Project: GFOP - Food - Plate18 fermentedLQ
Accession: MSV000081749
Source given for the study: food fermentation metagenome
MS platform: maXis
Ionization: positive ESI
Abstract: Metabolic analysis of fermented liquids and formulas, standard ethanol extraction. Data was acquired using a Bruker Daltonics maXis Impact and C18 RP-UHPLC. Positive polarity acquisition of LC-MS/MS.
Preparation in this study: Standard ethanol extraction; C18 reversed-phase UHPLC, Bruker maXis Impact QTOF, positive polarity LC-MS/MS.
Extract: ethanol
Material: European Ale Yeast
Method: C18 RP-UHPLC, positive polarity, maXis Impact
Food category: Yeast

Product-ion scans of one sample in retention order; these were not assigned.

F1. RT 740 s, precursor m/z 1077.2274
m/z 99.0801   1 | 117.0883   1 | 157.1181   1 | 175.1311   1 | 186.1200   1 | 215.1410   1 | 233.1702   1 | 447.2881   1 | 505.3244   1 | 563.3649   2 | 564.3674   1 | 621.4108   2 | 622.4144   1 | 679.4518   2 | 680.4520   1 | 706.1349   1 | 706.4718   1 | 737.4900   2 | 738.4925   1 | 795.5296   2 | 796.5329   1 | 853.5698   2 | 854.5761   1 | 911.6132   1 | 912.6205   1 | 969.6503   1 | 1027.6969   1 | 1047.7090   26 | 1048.2120   28 | 1048.7140   15 | 1049.2173   6 | 1049.7163   2 | 1074.2523   1 | 1074.7538   2 | 1075.2603   1 | 1077.2316   100

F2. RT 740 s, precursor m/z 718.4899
m/z 117.0888   36 | 157.1014   18 | 175.1302   34 | 186.1211   16 | 233.1706   17 | 313.1924   20 | 351.2208   30 | 371.2329   25 | 380.2397   58 | 380.7437   30 | 389.2453   45 | 409.2590   93 | 409.7629   39 | 438.2796   100 | 438.7821   47 | 447.2855   58 | 448.2925   19 | 467.3004   93 | 467.8018   34 | 496.3213   85 | 496.8214   35 | 505.3258   42 | 525.3421   71 | 525.8438   28 | 526.3466   16 | 554.3618   40 | 554.8633   26 | 563.3668   27 | 583.3823   30 | 612.3995   17 | 621.4062   25 | 622.4129   15 | 679.4493   40 | 715.4659   31 | 715.8019   37 | 716.1375   18

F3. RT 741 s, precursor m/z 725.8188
m/z 117.0895   1 | 175.1305   1 | 186.1217   1 | 313.1935   1 | 351.2187   1 | 380.2412   1 | 380.7419   1 | 389.2453   1 | 409.2608   2 | 409.7637   1 | 438.2821   2 | 438.7830   1 | 447.2861   1 | 467.3037   2 | 467.8044   1 | 496.3224   2 | 496.8236   1 | 505.3275   1 | 525.3438   1 | 525.8452   1 | 554.3646   1 | 554.8661   1 | 563.3696   1 | 583.3827   1 | 583.8868   1 | 612.4023   1 | 621.4088   1 | 679.4507   1 | 680.4547   1 | 706.1378   17 | 706.4725   16 | 706.8068   10 | 707.1406   5 | 707.4734   1 | 725.8195   100

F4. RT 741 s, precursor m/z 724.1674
m/z 175.1294   6 | 186.1205   7 | 233.1712   4 | 313.1945   5 | 351.2213   5 | 371.2357   5 | 380.2391   10 | 389.2484   9 | 409.2604   17 | 409.7634   9 | 438.2809   19 | 438.7838   8 | 447.2859   16 | 467.3009   18 | 467.8031   8 | 496.3226   16 | 496.8237   7 | 505.3269   10 | 525.3433   13 | 525.8468   7 | 554.3627   10 | 554.8646   6 | 563.3687   8 | 583.3837   6 | 583.8859   4 | 612.4051   4 | 621.4095   11 | 679.4502   12 | 680.4537   4 | 706.1386   97 | 706.4720   100 | 706.8065   57 | 707.1407   23 | 707.4777   6

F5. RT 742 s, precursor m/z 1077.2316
m/z 99.0792   1 | 117.0887   1 | 157.1195   1 | 175.1297   1 | 186.1212   1 | 206.1359   1 | 215.1428   1 | 233.1694   1 | 389.2466   1 | 447.2847   1 | 505.3252   1 | 563.3696   1 | 621.4100   1 | 622.4120   1 | 679.4478   2 | 680.4508   1 | 737.4916   2 | 738.4919   1 | 795.5323   2 | 796.5347   1 | 853.5734   2 | 854.5765   1 | 911.6158   2 | 912.6138   1 | 969.6521   1 | 970.6622   1 | 1027.6974   1 | 1047.7109   10 | 1048.2115   11 | 1048.7125   6 | 1049.2155   2 | 1049.7177   1 | 1074.2555   2 | 1074.7545   2 | 1075.2570   1 | 1077.2325   100

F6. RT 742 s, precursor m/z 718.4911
m/z 117.0891   29 | 157.1013   19 | 175.1314   28 | 186.1212   28 | 233.1693   15 | 313.1939   24 | 331.2025   20 | 351.2198   37 | 371.2343   30 | 380.2399   67 | 380.7420   24 | 389.2468   49 | 409.2609   85 | 409.7606   38 | 429.2777   14 | 438.2805   93 | 438.7827   45 | 447.2883   59 | 467.3016   100 | 467.8033   54 | 487.3165   13 | 496.3218   74 | 496.8240   39 | 505.3280   40 | 525.3434   60 | 525.8444   32 | 554.3625   36 | 554.8671   24 | 563.3687   32 | 583.3846   36 | 583.8868   17 | 612.4042   19 | 612.9061   14 | 621.4082   27 | 679.4500   28 | 715.8002   18

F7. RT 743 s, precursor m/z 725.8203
m/z 117.0896   1 | 186.1216   1 | 351.2198   1 | 380.2408   1 | 389.2452   1 | 409.2617   1 | 409.7634   1 | 438.2816   2 | 438.7844   1 | 447.2863   1 | 467.3023   2 | 467.8034   1 | 496.3242   2 | 496.8243   1 | 505.3292   1 | 525.3436   1 | 525.8447   1 | 554.3640   1 | 554.8672   1 | 563.3680   1 | 583.3864   1 | 621.4097   1 | 679.4514   1 | 706.1398   6 | 706.4733   6 | 706.8091   4 | 707.1418   2 | 707.4764   1 | 725.8207   100

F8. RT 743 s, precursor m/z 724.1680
m/z 117.0894   15 | 175.1303   12 | 186.1221   14 | 351.2197   12 | 371.2359   10 | 380.2404   25 | 380.7419   10 | 389.2461   24 | 409.2612   38 | 409.7622   18 | 438.2811   42 | 438.7838   24 | 447.2872   32 | 467.3021   42 | 467.8052   23 | 496.3233   41 | 496.8260   21 | 505.3289   26 | 525.3447   31 | 525.8463   20 | 554.3629   25 | 554.8669   14 | 563.3694   20 | 583.3843   19 | 583.8867   12 | 612.4052   10 | 621.4106   26 | 641.4260   9 | 679.4509   31 | 680.4575   11 | 706.1383   98 | 706.4738   100 | 706.8077   56 | 707.1411   21

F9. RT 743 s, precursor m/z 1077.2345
m/z 99.0795   1 | 117.0893   1 | 157.1195   1 | 175.1308   1 | 186.1209   1 | 215.1418   1 | 233.1718   1 | 389.2469   1 | 447.2890   1 | 505.3282   1 | 563.3680   1 | 621.4102   1 | 622.4125   1 | 679.4503   2 | 680.4550   1 | 737.4929   2 | 738.4968   1 | 795.5336   2 | 796.5337   1 | 853.5761   2 | 854.5751   1 | 911.6150   1 | 912.6163   1 | 969.6552   1 | 970.6623   1 | 1027.6947   1 | 1047.7117   5 | 1048.2130   4 | 1048.7142   2 | 1049.2158   1 | 1074.2540   2 | 1074.7573   2 | 1075.2583   2 | 1077.2344   100

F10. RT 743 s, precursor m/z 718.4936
m/z 117.0898   32 | 157.1015   17 | 175.1309   23 | 186.1210   24 | 233.1703   21 | 313.1940   25 | 331.2051   15 | 342.2130   18 | 351.2202   33 | 371.2353   23 | 380.2408   59 | 380.7435   23 | 389.2465   50 | 409.2618   85 | 409.7629   35 | 429.2751   15 | 438.2817   100 | 438.7838   44 | 439.2841   14 | 447.2866   56 | 467.3018   91 | 467.8041   42 | 496.3230   80 | 496.8241   42 | 505.3283   42 | 525.3448   59 | 525.8454   32 | 554.3642   45 | 554.8649   26 | 563.3687   32 | 583.3862   27 | 583.8865   18 | 612.4029   19 | 612.9055   15 | 621.4094   26 | 679.4505   31

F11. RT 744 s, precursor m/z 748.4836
m/z 706.1372   20 | 706.4722   22 | 706.8080   13 | 707.1404   6 | 707.4727   2 | 725.4852   86 | 725.8201   100 | 726.1548   71 | 726.4891   37 | 726.8245   15 | 727.1586   5

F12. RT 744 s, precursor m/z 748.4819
m/z 706.1386   14 | 706.4741   13 | 706.8051   9 | 707.1415   4 | 725.4854   79 | 725.8201   100 | 726.1556   66 | 726.4890   30 | 726.8234   13 | 727.1561   4

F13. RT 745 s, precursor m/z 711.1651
m/z 87.0435   3 | 99.0793   3 | 108.0849   12 | 115.0731   6 | 117.0895   12 | 137.1043   7 | 157.1214   7 | 166.1259   5 | 175.1306   11 | 186.1219   4 | 195.1445   4 | 215.1463   2 | 233.1710   9 | 291.2130   3 | 313.1948   2 | 331.2041   2 | 389.2455   8 | 429.2771   3 | 447.2842   7 | 505.3263   8 | 563.3707   8 | 621.4116   7 | 622.4104   3 | 679.4467   7 | 680.4530   2 | 706.4701   3 | 706.8043   8 | 707.1423   20 | 707.4765   100 | 707.8112   56 | 708.1450   17 | 708.4795   6 | 708.8129   3

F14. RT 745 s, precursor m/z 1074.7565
m/z 87.0438   14 | 99.0796   26 | 115.0745   19 | 117.0898   45 | 157.1194   37 | 175.1306   45 | 186.1216   38 | 206.1370   20 | 215.1445   23 | 233.1707   25 | 244.1622   19 | 389.2465   24 | 447.2875   38 | 505.3295   41 | 563.3668   42 | 564.3739   15 | 621.4106   61 | 622.4122   23 | 679.4513   82 | 680.4570   24 | 726.1542   12 | 737.4895   88 | 738.4958   31 | 795.5309   84 | 796.5364   34 | 853.5749   79 | 854.5765   37 | 911.6165   61 | 912.6212   29 | 969.6558   48 | 970.6599   19 | 1027.7007   26 | 1028.6945   18 | 1047.7114   25 | 1048.2148   26 | 1074.7567   100

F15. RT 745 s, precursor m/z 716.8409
m/z 117.0896   31 | 157.1012   17 | 175.1307   23 | 186.1216   19 | 233.1714   14 | 313.1947   22 | 331.2045   16 | 342.2149   16 | 351.2199   33 | 371.2357   26 | 380.2397   66 | 380.7420   26 | 389.2458   45 | 409.2607   85 | 409.7628   37 | 429.2782   15 | 438.2818   100 | 438.7828   47 | 447.2861   50 | 467.3022   89 | 467.8041   42 | 468.3055   16 | 496.3218   86 | 496.8245   37 | 505.3277   33 | 525.3439   67 | 525.8441   37 | 554.3638   48 | 554.8656   29 | 563.3701   23 | 583.3851   29 | 583.8848   18 | 612.4048   22 | 621.4092   22 | 641.4279   13 | 679.4500   21

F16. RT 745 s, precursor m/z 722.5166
m/z 117.0904   31 | 157.1011   20 | 175.1307   22 | 186.1210   30 | 313.1941   22 | 351.2206   33 | 371.2341   21 | 380.2403   58 | 380.7436   26 | 389.2451   50 | 409.2616   82 | 409.7622   41 | 438.2818   97 | 438.7835   54 | 439.2855   22 | 447.2862   64 | 467.3026   100 | 467.8042   60 | 468.3061   22 | 496.3227   87 | 496.8251   53 | 497.3258   22 | 505.3272   54 | 525.3433   70 | 525.8445   48 | 526.3456   23 | 554.3633   52 | 554.8649   40 | 563.3695   47 | 583.3838   38 | 583.8884   29 | 612.4040   28 | 612.9072   21 | 621.4091   54 | 679.4501   60 | 680.4547   24

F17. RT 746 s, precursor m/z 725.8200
m/z 117.0898   1 | 380.2407   1 | 389.2455   1 | 409.2615   1 | 409.7637   1 | 438.2821   1 | 438.7833   1 | 447.2868   1 | 467.3028   1 | 467.8039   1 | 496.3217   1 | 496.8236   1 | 505.3280   1 | 525.3430   1 | 525.8445   1 | 554.3633   1 | 563.3679   1 | 583.3850   1 | 621.4105   1 | 679.4520   1 | 706.1389   1 | 706.4736   1 | 725.8204   100

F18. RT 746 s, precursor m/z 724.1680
m/z 117.0894   30 | 175.1300   26 | 186.1209   28 | 313.1950   22 | 351.2207   33 | 371.2348   25 | 380.2400   60 | 380.7422   24 | 389.2451   48 | 409.2610   79 | 409.7630   33 | 438.2806   100 | 438.7828   47 | 447.2867   62 | 467.3027   99 | 467.8036   45 | 496.3221   97 | 496.8249   42 | 505.3275   55 | 525.3423   80 | 525.8448   44 | 554.3634   56 | 554.8646   30 | 563.3680   45 | 583.3845   40 | 583.8878   25 | 612.4031   26 | 621.4092   58 | 679.4512   74 | 680.4542   29 | 706.1376   38 | 706.4722   40 | 706.8073   22

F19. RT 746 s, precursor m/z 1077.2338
m/z 99.0804   1 | 117.0898   1 | 157.1196   1 | 175.1300   1 | 186.1215   1 | 447.2870   1 | 505.3288   1 | 563.3691   1 | 621.4077   1 | 679.4490   1 | 737.4913   2 | 738.4968   1 | 795.5317   2 | 796.5326   1 | 853.5732   1 | 854.5765   1 | 911.6134   1 | 912.6185   1 | 969.6542   1 | 1027.6953   1 | 1047.7109   1 | 1048.2130   1 | 1074.2546   1 | 1074.7568   2 | 1075.2563   1 | 1077.2336   100

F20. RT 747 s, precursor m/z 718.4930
m/z 117.0893   30 | 157.1011   16 | 175.1307   21 | 186.1213   21 | 233.1712   15 | 313.1942   19 | 331.2065   16 | 342.2137   15 | 351.2199   28 | 371.2354   21 | 380.2413   56 | 380.7414   22 | 389.2459   41 | 409.2608   87 | 409.7635   33 | 429.2764   13 | 438.2817   100 | 438.7836   46 | 439.2856   13 | 447.2867   54 | 467.3017   94 | 467.8040   46 | 468.3052   13 | 496.3225   78 | 496.8246   39 | 505.3280   36 | 525.3433   61 | 525.8448   29 | 554.3636   41 | 554.8657   24 | 563.3669   26 | 583.3840   28 | 583.8869   17 | 612.4064   18 | 621.4090   29 | 679.4498   32

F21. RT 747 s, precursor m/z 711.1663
m/z 81.0311   10 | 87.0434   23 | 99.0792   19 | 108.0845   72 | 115.0738   28 | 117.0899   65 | 137.1050   47 | 157.1201   28 | 166.1254   33 | 175.1299   51 | 176.1331   8 | 186.1220   24 | 195.1458   17 | 215.1441   15 | 224.1684   8 | 233.1716   37 | 291.2130   14 | 313.1944   10 | 331.2050   12 | 371.2357   9 | 389.2471   39 | 429.2777   10 | 447.2874   33 | 487.3179   9 | 505.3282   41 | 506.3310   12 | 563.3692   38 | 621.4075   32 | 679.4506   29 | 680.4511   10 | 706.8062   10 | 707.1410   26 | 707.4747   100 | 707.8109   51 | 708.1454   22 | 708.4772   9

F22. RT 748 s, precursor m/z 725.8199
m/z 380.2411   1 | 389.2454   1 | 409.2611   1 | 409.7628   1 | 438.2813   1 | 438.7832   1 | 447.2867   1 | 467.3022   1 | 467.8046   1 | 496.3231   1 | 496.8242   1 | 505.3283   1 | 525.3427   1 | 525.8442   1 | 554.3616   1 | 563.3685   1 | 583.3838   1 | 621.4099   1 | 679.4504   1 | 725.8203   100

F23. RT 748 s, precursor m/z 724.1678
m/z 117.0899   31 | 175.1303   22 | 186.1211   32 | 233.1716   23 | 313.1939   23 | 351.2204   33 | 371.2348   21 | 380.2410   53 | 380.7427   25 | 389.2452   49 | 409.2610   74 | 409.7620   43 | 438.2809   100 | 438.7825   41 | 447.2875   65 | 467.3027   99 | 467.8040   48 | 496.3222   93 | 496.8241   51 | 505.3292   59 | 506.3322   19 | 525.3431   75 | 525.8456   40 | 554.3641   56 | 554.8651   29 | 563.3699   56 | 583.3857   37 | 583.8873   24 | 612.4036   27 | 621.4089   59 | 679.4517   78 | 680.4562   29

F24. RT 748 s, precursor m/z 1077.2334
m/z 117.0895   1 | 157.1196   1 | 175.1300   1 | 186.1215   1 | 447.2872   1 | 505.3275   1 | 563.3695   1 | 621.4110   1 | 679.4509   1 | 737.4913   1 | 738.4949   1 | 795.5317   1 | 796.5363   1 | 853.5742   1 | 854.5776   1 | 911.6151   1 | 912.6172   1 | 969.6571   1 | 1027.6991   1 | 1074.2548   1 | 1074.7562   2 | 1075.2555   1 | 1077.2343   100

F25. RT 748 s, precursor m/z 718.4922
m/z 117.0899   27 | 157.1015   17 | 175.1304   22 | 186.1216   22 | 233.1715   18 | 313.1940   25 | 331.2049   16 | 342.2158   19 | 351.2197   32 | 351.7222   14 | 371.2353   22 | 380.2411   58 | 380.7426   25 | 389.2458   43 | 409.2610   89 | 409.7626   38 | 429.2767   16 | 438.2817   100 | 438.7834   46 | 447.2870   54 | 467.3025   99 | 467.8041   44 | 468.3053   18 | 496.3225   81 | 496.8244   37 | 505.3272   34 | 525.3433   65 | 525.8453   32 | 554.3642   43 | 554.8662   23 | 563.3688   28 | 583.3848   28 | 583.8847   19 | 612.4043   20 | 621.4090   24 | 679.4510   27

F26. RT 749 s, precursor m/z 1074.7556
m/z 87.0436   12 | 99.0797   35 | 115.0743   22 | 117.0895   51 | 157.1196   45 | 175.1305   43 | 186.1206   36 | 206.1364   26 | 215.1431   17 | 233.1718   28 | 244.1614   14 | 273.1826   18 | 291.2111   12 | 389.2459   28 | 447.2866   40 | 505.3275   42 | 506.3298   13 | 563.3697   52 | 564.3725   18 | 621.4105   69 | 622.4135   18 | 679.4493   84 | 680.4559   29 | 737.4925   91 | 738.4948   37 | 795.5324   93 | 796.5383   36 | 853.5732   78 | 854.5777   40 | 911.6149   71 | 912.6165   32 | 969.6560   44 | 970.6587   18 | 1027.6973   34 | 1028.7020   16 | 1074.7544   100

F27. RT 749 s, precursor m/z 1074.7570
m/z 99.0797   38 | 115.0737   20 | 117.0894   55 | 157.1037   20 | 157.1203   40 | 175.1306   44 | 177.1157   15 | 186.1212   29 | 206.1368   24 | 215.1428   21 | 233.1705   26 | 235.1571   14 | 244.1629   22 | 273.1851   13 | 389.2446   29 | 447.2864   37 | 505.3274   42 | 563.3690   55 | 564.3740   15 | 621.4097   67 | 622.4123   20 | 679.4517   86 | 680.4525   28 | 737.4924   94 | 738.4956   37 | 795.5330   97 | 796.5356   35 | 853.5734   86 | 854.5789   37 | 911.6158   69 | 912.6168   29 | 969.6559   48 | 970.6552   24 | 1027.7001   33 | 1028.7029   19 | 1074.7561   100

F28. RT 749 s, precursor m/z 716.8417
m/z 117.0895   26 | 157.1016   14 | 175.1307   22 | 186.1209   20 | 233.1717   14 | 313.1935   24 | 331.2052   13 | 342.2147   19 | 351.2202   29 | 371.2354   22 | 380.2408   59 | 380.7427   22 | 389.2459   40 | 400.2560   12 | 409.2618   84 | 409.7632   36 | 429.2755   13 | 438.2813   100 | 438.7840   46 | 447.2878   53 | 467.3015   97 | 467.8041   41 | 468.3035   16 | 496.3225   76 | 496.8234   40 | 505.3279   33 | 525.3435   60 | 525.8457   34 | 554.3631   41 | 554.8656   22 | 563.3687   19 | 583.3835   29 | 583.8862   17 | 612.4059   16 | 621.4089   19 | 679.4509   17

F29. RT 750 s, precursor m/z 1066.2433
m/z 99.0797   46 | 115.0731   35 | 117.0898   100 | 157.1028   40 | 157.1199   66 | 175.1301   81 | 177.1161   28 | 186.1217   67 | 206.1362   38 | 215.1433   34 | 233.1718   61 | 235.1571   26 | 244.1633   25 | 273.1834   17 | 291.2133   20 | 331.2065   16 | 389.2462   47 | 447.2860   54 | 505.3279   60 | 563.3680   62 | 621.4084   69 | 622.4125   20 | 679.4490   84 | 680.4568   28 | 737.4918   92 | 738.4947   34 | 795.5325   83 | 796.5366   32 | 853.5736   71 | 854.5781   30 | 911.6156   65 | 912.6180   27 | 969.6537   39 | 970.6598   21 | 1027.6993   34 | 1028.6979   17

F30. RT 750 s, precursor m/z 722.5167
m/z 117.0897   31 | 175.1308   21 | 186.1220   27 | 313.1944   24 | 351.2202   29 | 371.2369   23 | 380.2412   51 | 380.7433   33 | 389.2452   46 | 409.2612   80 | 409.7625   44 | 438.2817   99 | 438.7841   50 | 439.2850   20 | 447.2876   61 | 467.3021   100 | 467.8051   57 | 468.3045   20 | 496.3226   86 | 496.8248   62 | 497.3270   26 | 505.3269   50 | 525.3435   65 | 525.8448   47 | 526.3481   27 | 554.3644   51 | 554.8657   37 | 555.3671   20 | 563.3695   40 | 583.3839   33 | 583.8865   31 | 612.4058   25 | 612.9055   21 | 621.4108   47 | 679.4506   64 | 680.4525   22
